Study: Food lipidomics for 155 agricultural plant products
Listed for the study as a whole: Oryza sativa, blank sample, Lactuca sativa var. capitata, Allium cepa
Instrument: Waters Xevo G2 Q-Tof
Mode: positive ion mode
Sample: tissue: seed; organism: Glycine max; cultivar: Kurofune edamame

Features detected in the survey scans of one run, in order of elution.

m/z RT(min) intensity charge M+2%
227.129 0.10 3.0e3 - -
365.105 0.22 5.6e3 - -
381.080 0.22 5.9e3 - -
104.109 0.25 6.3e4 1 -
455.074 0.25 2.1e4 - -
317.116 0.25 3.0e3 - -
360.151 0.25 2.9e3 - -
325.111 0.25 2.8e3 - -
118.088 0.27 2.4e4 1 -
151.098 0.27 5.3e3 - -
138.057 0.27 5.1e3 - -
291.088 0.27 2.4e3 - -
457.072 0.27 2.4e3 - -
293.021 0.29 1.1e4 - -
268.104 0.31 4.7e3 - -
417.118 0.33 9.2e3 - -
172.134 0.33 6.6e3 - -
475.123 0.33 3.8e3 - -
155.108 0.33 2.8e3 - -
459.128 0.33 2.6e3 - -
200.165 0.33 2.6e3 - -
449.107 0.34 6.9e3 1 -
197.118 0.34 2.5e3 1 -
255.066 0.35 4.4e4 1 -
171.150 0.35 4.5e3 - -
271.061 0.38 1.1e4 1 -
226.182 0.38 3.3e3 - -
205.144 0.41 3.9e3 - -
227.129 0.41 2.8e3 1 -
279.160 0.41 2.6e3 - -
228.197 0.44 1.0e4 - -
169.087 0.59 3.0e3 - -
279.160 0.66 2.7e3 - -
144.983 0.73 3.2e3 - -
227.128 0.77 3.1e3 - -
279.159 0.95 3.2e3 - -
227.128 1.09 3.2e3 - -
144.982 1.09 2.5e3 - -
169.086 1.11 2.4e3 - -
267.169 1.30 4.8e3 - -
279.158 1.31 1.6e4 1 -
149.023 1.33 1.0e4 1 -
205.086 1.33 5.5e3 1 -
518.324 1.40 1.3e4 1 5
279.231 1.50 4.4e3 - -
169.086 1.50 2.6e3 - -
295.227 1.52 2.7e3 - -
520.339 1.69 2.0e5 1 6
542.322 1.69 5.7e3 1 -
478.291 1.75 1.2e4 1 3
496.338 1.79 6.6e3 - -
297.242 1.80 2.4e3 - -
622.380 1.82 3.2e3 - -
504.323 1.86 9.3e3 1 4
211.132 1.89 2.5e3 - -
496.339 1.90 6.7e4 1 5
454.291 1.96 7.7e3 1 -
211.133 1.99 2.3e3 - -
522.353 2.02 3.7e4 1 6
480.306 2.08 2.5e3 - -
674.434 2.10 2.8e3 - -
336.322 2.13 3.1e3 - -
324.291 2.13 8.8e3 1 -
336.328 2.14 2.5e3 1 -
255.233 2.17 6.2e3 1 -
588.361 2.18 7.3e3 1 9
566.379 2.19 3.7e5 1 7
512.333 2.19 1.2e4 1 -
383.315 2.19 1.1e4 1 -
517.289 2.21 2.7e3 - -
832.564 2.24 4.8e3 - -
372.311 2.34 5.2e3 - -
377.266 2.35 5.4e3 1 -
355.284 2.35 4.3e3 - -
524.369 2.41 1.3e4 1 -
256.264 2.43 6.5e3 1 -
357.299 2.67 2.3e3 - -
379.280 2.68 2.7e3 - -
814.557 2.72 3.0e3 - -
183.103 2.76 2.4e3 1 -
227.129 2.76 2.5e3 - -
228.197 2.78 1.0e4 - -
384.347 2.81 2.5e3 - -
279.160 2.86 2.6e3 - -
169.087 2.86 2.6e3 - -
228.196 2.92 7.8e3 - -
284.294 2.94 1.4e4 1 -
796.549 2.98 1.9e4 1 -
794.533 2.98 4.1e3 - -
310.310 3.02 2.5e3 - -
279.156 3.04 3.0e3 - -
169.085 3.07 2.3e3 - -
227.128 3.08 2.7e3 - -
578.442 3.08 6.6e3 1 9
381.351 3.09 2.7e3 - -
583.398 3.09 6.8e3 1 -
709.480 3.12 4.8e3 1 -
227.127 3.12 2.5e3 - -
336.326 3.14 3.5e3 - -
772.550 3.16 3.7e3 1 -
